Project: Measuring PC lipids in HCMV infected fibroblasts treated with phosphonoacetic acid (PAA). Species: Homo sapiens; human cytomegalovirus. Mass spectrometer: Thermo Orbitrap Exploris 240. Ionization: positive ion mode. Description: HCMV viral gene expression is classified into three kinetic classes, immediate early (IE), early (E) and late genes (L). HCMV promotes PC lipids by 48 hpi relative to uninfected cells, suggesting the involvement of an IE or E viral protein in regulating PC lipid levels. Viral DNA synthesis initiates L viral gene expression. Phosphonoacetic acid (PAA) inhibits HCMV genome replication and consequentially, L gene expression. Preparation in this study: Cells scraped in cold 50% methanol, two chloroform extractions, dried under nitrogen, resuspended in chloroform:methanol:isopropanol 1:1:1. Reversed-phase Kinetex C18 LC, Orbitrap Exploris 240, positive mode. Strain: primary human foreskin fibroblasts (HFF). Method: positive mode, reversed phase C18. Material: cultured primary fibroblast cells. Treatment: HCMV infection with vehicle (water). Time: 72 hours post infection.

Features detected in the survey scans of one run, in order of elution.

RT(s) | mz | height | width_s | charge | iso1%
318 | 278.2453 | 4.9e5 | 40 | 1 | 21
318 | 379.2820 | 1.9e5 | 9 | - | -
318 | 511.5196 | 1.3e5 | 28 | - | -
318 | 357.2998 | 9.7e4 | 8 | - | -
318 | 345.2999 | 8.2e4 | 25 | - | -
318 | 628.2665 | 7.5e4 | 4 | - | -
318 | 628.8582 | 6.4e4 | 25 | - | -
319 | 497.3813 | 9.9e4 | 20 | - | -
320 | 408.3684 | 7.3e5 | 6 | 1 | 29
320 | 478.4464 | 4.7e5 | 6 | 1 | 37
320 | 539.5508 | 1.7e5 | 19 | - | -
320 | 577.4468 | 1.1e5 | 9 | - | -
320 | 352.8976 | 1.0e5 | 14 | - | -
320 | 407.3330 | 6.8e4 | 7 | - | -
320 | 484.3501 | 6.5e4 | 9 | - | -
321 | 429.2976 | 5.9e5 | 7 | 1 | 34
321 | 464.4307 | 5.8e5 | 7 | 1 | 31
321 | 311.1794 | 2.1e5 | 13 | - | -
321 | 439.3200 | 1.2e5 | 7 | - | -
321 | 803.6008 | 1.1e5 | 5 | - | -
321 | 343.3682 | 1.0e5 | 19 | - | -
321 | 567.5823 | 8.0e4 | 9 | - | -
322 | 383.3133 | 4.3e5 | 6 | - | -
322 | 472.4553 | 1.1e5 | 14 | - | -
322 | 560.8710 | 1.0e5 | 15 | - | -
322 | 681.4945 | 1.0e5 | 10 | 2 | 66
322 | 447.3468 | 9.8e4 | 6 | - | -
322 | 221.1172 | 9.7e4 | 19 | - | -
322 | 373.3314 | 6.7e4 | 6 | - | -
322 | 249.1850 | 6.4e4 | 8 | - | -
323 | 466.3293 | 3.3e5 | 8 | - | -
323 | 491.4570 | 1.3e5 | 15 | - | -
323 | 297.2189 | 6.9e4 | 14 | - | -
324 | 628.1944 | 3.0e5 | 9 | 1 | 51
324 | 637.4684 | 8.9e4 | 8 | - | -
324 | 351.2873 | 8.5e4 | 4 | - | -
325 | 369.2975 | 2.8e5 | 6 | - | -
325 | 490.4464 | 1.5e5 | 12 | - | -
325 | 606.4687 | 1.4e5 | 7 | - | -
325 | 335.2215 | 7.6e4 | 37 | - | -
326 | 417.3572 | 3.1e5 | 6 | - | -
326 | 518.4778 | 3.0e5 | 5 | - | -
326 | 476.4308 | 2.6e5 | 7 | - | -
326 | 434.3840 | 1.6e5 | 7 | - | -
326 | 363.2529 | 1.3e5 | 20 | - | -
326 | 455.3130 | 1.3e5 | 5 | - | -
326 | 312.3260 | 6.6e4 | 7 | - | -
326 | 382.3012 | 6.1e4 | 10 | - | -
327 | 328.3209 | 1.6e5 | 5 | - | -
327 | 225.0429 | 9.5e4 | 6 | - | -
327 | 637.9696 | 9.5e4 | 7 | - | -
327 | 367.2818 | 8.6e4 | 35 | - | -
327 | 288.9219 | 7.7e4 | 71 | - | -
327 | 227.0221 | 7.6e4 | 8 | - | -
328 | 312.0972 | 6.5e5 | 6 | 1 | 9
328 | 313.0948 | 4.8e5 | 6 | - | -
328 | 1138.7542 | 4.8e5 | 8 | 1 | 82
328 | 510.3919 | 2.4e5 | 9 | - | -
328 | 294.9387 | 1.6e5 | 27 | - | -
328 | 635.4884 | 1.6e5 | 5 | - | -
328 | 289.2098 | 8.9e4 | 11 | - | -
330 | 406.3290 | 3.2e5 | 9 | - | -
330 | 508.3756 | 1.8e5 | 9 | - | -
330 | 270.2790 | 1.6e5 | 9 | - | -
330 | 223.0637 | 1.5e5 | 6 | - | -
330 | 389.2689 | 1.0e5 | 19 | - | -
330 | 760.5842 | 1.0e5 | 17 | - | -
331 | 384.3472 | 4.6e5 | 37 | 1 | 33
331 | 238.0786 | 4.1e5 | 6 | - | -
331 | 443.4206 | 4.0e5 | 9 | - | -
331 | 337.2713 | 3.6e5 | 6 | - | -
331 | 457.4362 | 2.9e5 | 8 | - | -
331 | 664.5097 | 2.3e5 | 3 | - | -
331 | 257.1876 | 2.2e5 | 10 | - | -
331 | 334.3316 | 2.1e5 | 5 | - | -
331 | 256.0460 | 1.5e5 | 58 | - | -
331 | 486.4711 | 1.4e5 | 12 | - | -
331 | 492.8836 | 1.4e5 | 26 | - | -
331 | 694.5018 | 1.0e5 | 7 | - | -
332 | 471.4519 | 3.2e5 | 12 | - | -
332 | 239.0763 | 2.5e5 | 4 | - | -
332 | 355.2611 | 2.3e5 | 5 | - | -
332 | 428.3842 | 1.2e5 | 10 | - | -
332 | 210.2045 | 8.7e4 | 16 | - | -
333 | 310.3105 | 1.4e5 | 13 | - | -
333 | 764.5741 | 1.0e5 | 30 | - | -
333 | 566.8884 | 1.0e5 | 23 | - | -
333 | 226.1993 | 9.9e4 | 15 | - | -
334 | 306.2767 | 5.5e5 | 37 | - | -
334 | 485.4675 | 4.0e5 | 35 | - | -
334 | 483.3468 | 2.0e5 | 20 | - | -
334 | 303.2254 | 1.6e5 | 27 | - | -
334 | 662.4994 | 1.0e5 | 9 | - | -
335 | 536.3702 | 1.5e5 | 8 | - | -
335 | 423.3261 | 1.2e5 | 20 | - | -
336 | 698.2544 | 1.9e5 | 16 | - | -
337 | 360.3473 | 5.4e5 | 5 | - | -
337 | 362.9262 | 1.7e5 | 7 | - | -
339 | 376.3422 | 4.9e5 | 5 | - | -
339 | 283.2631 | 3.5e5 | 9 | - | -
340 | 212.2009 | 3.5e5 | 103 | - | -
340 | 878.5780 | 3.0e5 | 7 | - | -
340 | 310.2312 | 2.6e5 | 11 | - | -
341 | 491.3928 | 2.2e5 | 7 | - | -
342 | 696.5536 | 5.2e5 | 9 | - | -
342 | 431.2375 | 4.0e5 | 9 | - | -
343 | 702.2137 | 4.1e5 | 7 | - | -
345 | 394.2933 | 8.3e5 | 26 | - | -
345 | 216.1959 | 3.6e5 | 12 | - | -
345 | 282.2216 | 3.1e5 | 10 | - | -
345 | 219.1743 | 3.0e5 | 62 | - | -
345 | 394.3467 | 2.7e5 | 10 | - | -
346 | 906.5721 | 5.2e5 | 9 | - | -
346 | 801.5973 | 2.7e5 | 13 | - | -
347 | 490.3889 | 7.1e5 | 29 | - | -
347 | 578.4412 | 5.3e5 | 12 | - | -
347 | 560.4304 | 4.1e5 | 26 | - | -
347 | 564.4256 | 4.0e5 | 29 | - | -
348 | 436.3419 | 6.6e5 | 16 | 1 | 46
348 | 495.4138 | 5.4e5 | 28 | - | -
348 | 821.5217 | 4.7e5 | 16 | - | -
350 | 507.3870 | 7.0e5 | 17 | - | -
350 | 748.5485 | 5.3e5 | 8 | - | -
350 | 422.3265 | 4.7e5 | 19 | - | -
350 | 518.3835 | 2.8e5 | 19 | - | -
351 | 458.4205 | 4.5e5 | 25 | - | -
351 | 444.4047 | 4.1e5 | 12 | - | -
351 | 832.2403 | 2.5e5 | 8 | - | -
352 | 546.4148 | 4.0e5 | 28 | - | -
353 | 202.1802 | 2.7e5 | 41 | - | -
355 | 416.2136 | 4.1e5 | 4 | - | -
356 | 312.3261 | 6.8e5 | 23 | - | -
356 | 472.4358 | 5.3e5 | 23 | - | -
356 | 764.5736 | 2.8e5 | 6 | - | -
357 | 345.3361 | 6.8e5 | 5 | - | -
357 | 532.4357 | 4.0e5 | 27 | - | -
357 | 431.2375 | 3.9e5 | 16 | - | -
357 | 550.4099 | 3.9e5 | 17 | - | -
357 | 262.1518 | 2.3e5 | 12 | - | -
357 | 491.3923 | 2.1e5 | 11 | - | -
358 | 776.2318 | 6.6e5 | 4 | - | -
358 | 369.3515 | 6.4e5 | 5 | - | -
358 | 566.4410 | 6.3e5 | 5 | - | -
358 | 520.3991 | 4.4e5 | 17 | - | -
358 | 760.2202 | 3.5e5 | 40 | - | -
359 | 532.3993 | 6.5e5 | 9 | - | -
359 | 310.2310 | 3.0e5 | 27 | - | -
360 | 1197.6832 | 8.2e5 | 4 | 1 | 84
360 | 783.5743 | 5.7e5 | 17 | 1 | 46
360 | 430.3891 | 5.4e5 | 27 | - | -
360 | 549.2405 | 3.6e5 | 26 | - | -
361 | 832.2406 | 3.8e5 | 10 | - | -
361 | 750.6001 | 2.6e5 | 13 | - | -
361 | 592.4575 | 2.5e5 | 13 | - | -
361 | 748.5486 | 2.1e5 | 14 | - | -
362 | 319.2631 | 4.0e5 | 5 | - | -
362 | 422.3265 | 3.5e5 | 8 | - | -
362 | 548.3858 | 2.9e5 | 17 | - | -
363 | 562.4021 | 3.7e5 | 8 | - | -
363 | 506.3393 | 2.5e5 | 12 | - | -
364 | 606.4490 | 2.4e5 | 10 | - | -
364 | 836.5423 | 1.8e5 | 10 | - | -
365 | 591.4365 | 8.1e5 | 15 | - | -
365 | 360.3237 | 4.1e5 | 7 | - | -
365 | 397.4152 | 2.5e5 | 10 | - | -
365 | 444.4046 | 2.0e5 | 9 | - | -
366 | 1082.6928 | 6.6e5 | 6 | 1 | 88
366 | 558.4723 | 3.1e5 | 6 | - | -
366 | 911.7502 | 2.8e5 | 5 | - | -
366 | 340.3483 | 1.8e5 | 7 | - | -
366 | 798.5607 | 1.4e5 | 9 | - | -
367 | 673.5269 | 5.6e5 | 7 | 1 | 49
367 | 1044.6447 | 2.4e5 | 4 | - | -
368 | 650.4751 | 5.1e5 | 8 | 1 | 38
368 | 1022.6627 | 2.7e5 | 5 | - | -
368 | 424.8967 | 1.3e5 | 16 | - | -
369 | 556.2548 | 3.4e5 | 19 | - | -
369 | 367.2630 | 2.6e5 | 13 | - | -
369 | 294.9388 | 1.7e5 | 10 | - | -
369 | 356.9090 | 1.2e5 | 25 | - | -
369 | 371.1013 | 7.1e5 | 6 | 1 | 33
369 | 338.2842 | 6.5e5 | 25 | - | -
369 | 577.4208 | 6.1e5 | 16 | 1 | 15
369 | 769.4986 | 5.0e5 | 5 | 1 | 49
369 | 467.4932 | 3.9e5 | 16 | - | -
369 | 719.5696 | 3.7e5 | 6 | - | -
369 | 362.9262 | 1.5e5 | 30 | - | -
369 | 856.5758 | 1.5e5 | 4 | - | -
369 | 874.5438 | 1.4e5 | 7 | - | -
369 | 719.5438 | 1.2e5 | 5 | - | -
369 | 736.5453 | 1.1e5 | 17 | - | -
369 | 757.6539 | 1.0e5 | 10 | - | -
370 | 934.6401 | 5.7e5 | 6 | 1 | 60
370 | 355.0698 | 5.7e5 | 6 | - | -
370 | 764.5433 | 3.8e5 | 6 | 1 | 52
370 | 812.5428 | 3.3e5 | 8 | 1 | 80
370 | 423.3258 | 2.8e5 | 34 | - | -
370 | 425.4463 | 2.5e5 | 9 | - | -
370 | 439.4621 | 2.4e5 | 13 | - | -
370 | 791.4811 | 2.0e5 | 9 | - | -
370 | 283.2632 | 1.1e5 | 14 | - | -
371 | 661.5277 | 2.0e5 | 6 | - | -
371 | 586.4378 | 1.5e5 | 5 | - | -
372 | 453.4779 | 3.2e5 | 16 | - | -
372 | 831.5742 | 1.4e5 | 12 | 1 | 68
372 | 788.5435 | 1.4e5 | 15 | - | -
372 | 624.2363 | 1.3e5 | 15 | - | -
372 | 1244.7844 | 1.2e5 | 4 | - | -
372 | 886.5595 | 1.2e5 | 13 | - | -
373 | 506.4201 | 6.6e5 | 13 | 1 | 30
373 | 520.4358 | 6.1e5 | 12 | 1 | 40
373 | 610.1837 | 2.2e5 | 11 | - | -
373 | 687.5588 | 2.0e5 | 6 | - | -
373 | 833.2410 | 2.0e5 | 14 | - | -
373 | 686.2015 | 1.9e5 | 35 | - | -
373 | 210.2046 | 1.3e5 | 38 | - | -
373 | 479.4077 | 1.2e5 | 11 | - | -
374 | 826.5435 | 6.3e5 | 5 | 1 | 48
374 | 865.4965 | 5.7e5 | 7 | 1 | 51
374 | 831.4992 | 4.8e5 | 6 | 1 | 44
374 | 850.2509 | 4.2e5 | 4 | 1 | 70
374 | 441.2977 | 3.0e5 | 11 | 1 | 29
374 | 1001.4711 | 2.6e5 | 3 | - | -
374 | 853.4814 | 1.9e5 | 5 | - | -
374 | 850.5445 | 1.6e5 | 8 | - | -
374 | 559.4939 | 1.1e5 | 4 | - | -
374 | 248.0255 | 7.5e4 | 7 | - | -
375 | 790.5593 | 7.5e5 | 10 | 1 | 49
375 | 676.4912 | 7.2e5 | 13 | 1 | 46
375 | 821.5317 | 6.0e5 | 6 | 1 | 45
375 | 549.4874 | 3.9e5 | 11 | 1 | 39
375 | 809.5177 | 2.8e5 | 7 | - | -
375 | 409.3102 | 1.9e5 | 7 | - | -
375 | 385.2738 | 1.5e5 | 6 | - | -
375 | 860.6083 | 1.5e5 | 6 | - | -
375 | 700.4916 | 1.5e5 | 6 | - | -
375 | 859.4856 | 1.4e5 | 5 | - | -
375 | 802.5946 | 1.2e5 | 8 | - | -
376 | 625.3815 | 4.0e5 | 7 | 1 | 40
376 | 1040.6733 | 3.3e5 | 5 | - | -
376 | 684.4549 | 2.8e5 | 5 | - | -
376 | 698.4715 | 2.3e5 | 9 | - | -
376 | 922.6526 | 1.5e5 | 5 | - | -
376 | 497.3814 | 1.5e5 | 26 | - | -
376 | 221.1172 | 1.1e5 | 14 | - | -
376 | 699.2557 | 6.7e4 | 6 | - | -
377 | 817.4976 | 2.9e5 | 13 | 1 | 55
377 | 1181.7526 | 2.8e5 | 4 | - | -
377 | 773.5320 | 2.4e5 | 8 | - | -
377 | 774.5362 | 1.9e5 | 7 | - | -
377 | 800.5792 | 1.5e5 | 16 | - | -
377 | 491.3924 | 1.3e5 | 8 | - | -
377 | 526.4313 | 1.0e5 | 7 | - | -
378 | 795.5147 | 4.9e5 | 8 | 1 | 53
378 | 1170.7451 | 3.8e5 | 7 | - | -
378 | 814.5592 | 2.9e5 | 12 | 1 | 68
378 | 664.4914 | 2.4e5 | 10 | 1 | 50
378 | 716.2288 | 2.0e5 | 5 | - | -
378 | 566.4175 | 1.9e5 | 4 | - | -
378 | 717.5539 | 1.4e5 | 12 | - | -
379 | 575.5030 | 6.5e5 | 12 | 1 | 34
379 | 835.5329 | 5.5e5 | 6 | 1 | 51
379 | 1015.4721 | 1.5e5 | 6 | - | -
379 | 755.5222 | 1.2e5 | 5 | - | -
379 | 746.5324 | 1.1e5 | 11 | - | -
379 | 467.3826 | 1.1e5 | 7 | - | -
379 | 841.4964 | 1.0e5 | 8 | - | -
379 | 337.2740 | 9.7e4 | 8 | - | -
379 | 805.4959 | 6.9e4 | 6 | - | -
380 | 900.5595 | 4.6e5 | 6 | 1 | 59
380 | 879.4970 | 4.0e5 | 7 | 1 | 52
380 | 864.5740 | 2.8e5 | 6 | 1 | 40
380 | 905.5132 | 2.1e5 | 8 | 1 | 66
380 | 739.5325 | 1.7e5 | 5 | - | -
380 | 517.4464 | 1.0e5 | 11 | - | -
380 | 664.4568 | 9.5e4 | 6 | - | -
380 | 340.3492 | 8.5e4 | 8 | - | -
381 | 536.2195 | 5.7e5 | 4 | - | -
381 | 834.2400 | 2.2e5 | 13 | - | -
381 | 738.5280 | 2.1e5 | 6 | - | -
381 | 804.6103 | 1.8e5 | 10 | - | -
381 | 277.1797 | 1.5e5 | 27 | - | -
381 | 927.4981 | 1.3e5 | 8 | - | -
381 | 743.4836 | 1.2e5 | 5 | - | -
381 | 869.5279 | 1.1e5 | 5 | - | -
382 | 694.5224 | 7.6e5 | 4 | 1 | 51
382 | 1062.6337 | 6.2e5 | 4 | 1 | 71
382 | 672.5410 | 6.0e5 | 4 | 1 | 41
382 | 903.4964 | 5.3e5 | 5 | 1 | 44
382 | 859.5326 | 5.3e5 | 6 | 1 | 53
382 | 1182.6337 | 4.7e5 | 4 | 1 | 51
382 | 490.2321 | 3.5e5 | 6 | - | -
382 | 303.2254 | 1.4e5 | 38 | - | -
382 | 1039.4712 | 1.4e5 | 4 | - | -
382 | 297.2188 | 1.2e5 | 11 | - | -
383 | 771.5144 | 8.2e5 | 6 | 1 | 47
383 | 793.4968 | 3.3e5 | 5 | - | -
383 | 313.2737 | 2.8e5 | 6 | - | -
383 | 750.5352 | 2.4e5 | 6 | - | -
383 | 642.4078 | 2.1e5 | 4 | - | -
383 | 534.4516 | 1.8e5 | 12 | - | -
383 | 731.5214 | 1.5e5 | 8 | - | -
383 | 788.6159 | 1.2e5 | 17 | - | -
384 | 712.4864 | 6.7e5 | 11 | 1 | 42
384 | 926.5748 | 6.5e5 | 6 | 1 | 44
384 | 816.5744 | 3.9e5 | 10 | 1 | 53
384 | 833.5003 | 3.0e5 | 6 | 1 | 37
384 | 433.3310 | 2.3e5 | 12 | - | -
384 | 395.3495 | 1.8e5 | 5 | - | -
384 | 878.6179 | 1.7e5 | 5 | - | -
384 | 850.6522 | 1.5e5 | 4 | - | -
384 | 373.3678 | 1.1e5 | 4 | - | -
385 | 463.4259 | 3.8e5 | 13 | - | -
385 | 756.4788 | 2.9e5 | 13 | - | -
385 | 618.4646 | 1.4e5 | 12 | - | -
385 | 772.5474 | 1.1e5 | 9 | - | -
386 | 840.5758 | 5.8e5 | 9 | 1 | 45
386 | 764.5435 | 5.6e5 | 5 | 1 | 36
386 | 1065.4878 | 3.5e5 | 4 | - | -
386 | 845.5297 | 2.7e5 | 14 | - | -
386 | 986.6693 | 2.6e5 | 4 | - | -
386 | 769.4995 | 2.5e5 | 5 | - | -
386 | 944.6221 | 2.1e5 | 6 | - | -
386 | 1004.6821 | 2.1e5 | 5 | - | -
386 | 364.3210 | 2.0e5 | 4 | - | -
386 | 564.5463 | 1.3e5 | 11 | - | -
387 | 340.3573 | 3.3e5 | 12 | - | -
387 | 923.5016 | 2.8e5 | 5 | - | -
387 | 691.5096 | 2.6e5 | 12 | - | -
387 | 347.2946 | 2.0e5 | 5 | - | -
387 | 1046.7296 | 1.7e5 | 4 | 1 | 75
387 | 778.4606 | 1.1e5 | 13 | - | -
387 | 467.3827 | 1.1e5 | 14 | - | -
388 | 698.5560 | 6.9e5 | 5 | 1 | 40
388 | 734.4964 | 6.5e5 | 17 | 1 | 59
388 | 834.6213 | 4.9e5 | 7 | 1 | 56
388 | 862.6533 | 3.6e5 | 5 | 1 | 51
388 | 799.6768 | 2.2e5 | 4 | - | -
388 | 608.4648 | 2.2e5 | 13 | 1 | 43
388 | 230.2114 | 1.6e5 | 13 | - | -
389 | 876.6685 | 7.3e5 | 6 | 1 | 45
389 | 757.5377 | 5.4e5 | 9 | 1 | 44
389 | 813.5011 | 4.1e5 | 6 | - | -
389 | 848.6368 | 4.0e5 | 5 | 1 | 40
389 | 955.4869 | 2.5e5 | 6 | 1 | 50
389 | 835.4861 | 1.3e5 | 7 | - | -
390 | 690.5066 | 5.5e5 | 13 | - | -
390 | 634.4803 | 3.7e5 | 10 | 1 | 43
390 | 257.1875 | 2.3e5 | 19 | - | -
390 | 708.5545 | 2.3e5 | 6 | - | -
390 | 716.4621 | 1.9e5 | 6 | - | -
390 | 866.5758 | 1.9e5 | 5 | 1 | 68
390 | 1039.6439 | 1.4e5 | 15 | - | -
390 | 274.2740 | 1.1e5 | 18 | - | -
390 | 824.5799 | 8.8e4 | 9 | - | -
391 | 1048.6749 | 5.7e5 | 5 | 1 | 70
391 | 859.5157 | 4.8e5 | 4 | 1 | 45
391 | 836.4632 | 4.0e5 | 8 | 1 | 35
391 | 738.5647 | 3.4e5 | 8 | - | -
391 | 551.5031 | 2.8e5 | 4 | - | -
391 | 842.5895 | 2.0e5 | 9 | - | -
391 | 724.4891 | 1.3e5 | 12 | - | -
391 | 550.4100 | 1.3e5 | 9 | - | -
391 | 282.2216 | 1.2e5 | 25 | - | -
391 | 849.5489 | 9.5e4 | 5 | - | -
392 | 900.5811 | 5.3e5 | 5 | 1 | 43
392 | 1020.5819 | 4.9e5 | 4 | - | -
392 | 921.6978 | 4.1e5 | 5 | - | -
392 | 662.4755 | 3.9e5 | 6 | 1 | 48
392 | 963.7451 | 3.8e5 | 5 | 1 | 55
392 | 808.5134 | 3.3e5 | 12 | - | -
392 | 949.7305 | 2.2e5 | 4 | - | -
392 | 782.4953 | 1.8e5 | 10 | - | -
392 | 843.5945 | 1.8e5 | 4 | - | -
392 | 844.6102 | 1.5e5 | 5 | - | -
392 | 847.5442 | 1.2e5 | 9 | - | -
393 | 925.2707 | 3.3e5 | 5 | 1 | 70
393 | 924.2693 | 2.9e5 | 4 | - | -
393 | 890.5757 | 2.6e5 | 6 | 1 | 43
393 | 935.7148 | 1.6e5 | 5 | - | -
393 | 228.2322 | 1.5e5 | 14 | - | -
394 | 686.5563 | 3.8e5 | 5 | - | -
394 | 490.4617 | 3.0e5 | 4 | - | -
394 | 431.3519 | 1.7e5 | 4 | - | -
394 | 895.5294 | 1.5e5 | 9 | - | -
394 | 463.3784 | 1.1e5 | 4 | - | -
395 | 708.5355 | 3.8e5 | 5 | 1 | 32
395 | 846.5320 | 1.6e5 | 19 | - | -
395 | 238.2529 | 1.4e5 | 6 | - | -
395 | 791.5623 | 1.4e5 | 9 | - | -
395 | 236.1726 | 7.6e4 | 5 | - | -
395 | 818.5904 | 8.4e5 | 7 | 1 | 54
395 | 883.5305 | 7.8e5 | 6 | 1 | 56
395 | 711.5410 | 6.4e5 | 8 | 1 | 39
395 | 601.5189 | 6.4e5 | 6 | 1 | 34
395 | 823.5459 | 5.9e5 | 6 | 1 | 53
395 | 760.5127 | 3.9e5 | 13 | 1 | 47
395 | 650.5718 | 3.2e5 | 4 | - | -
395 | 875.5012 | 2.8e5 | 5 | - | -
395 | 938.6690 | 2.6e5 | 5 | 1 | 65
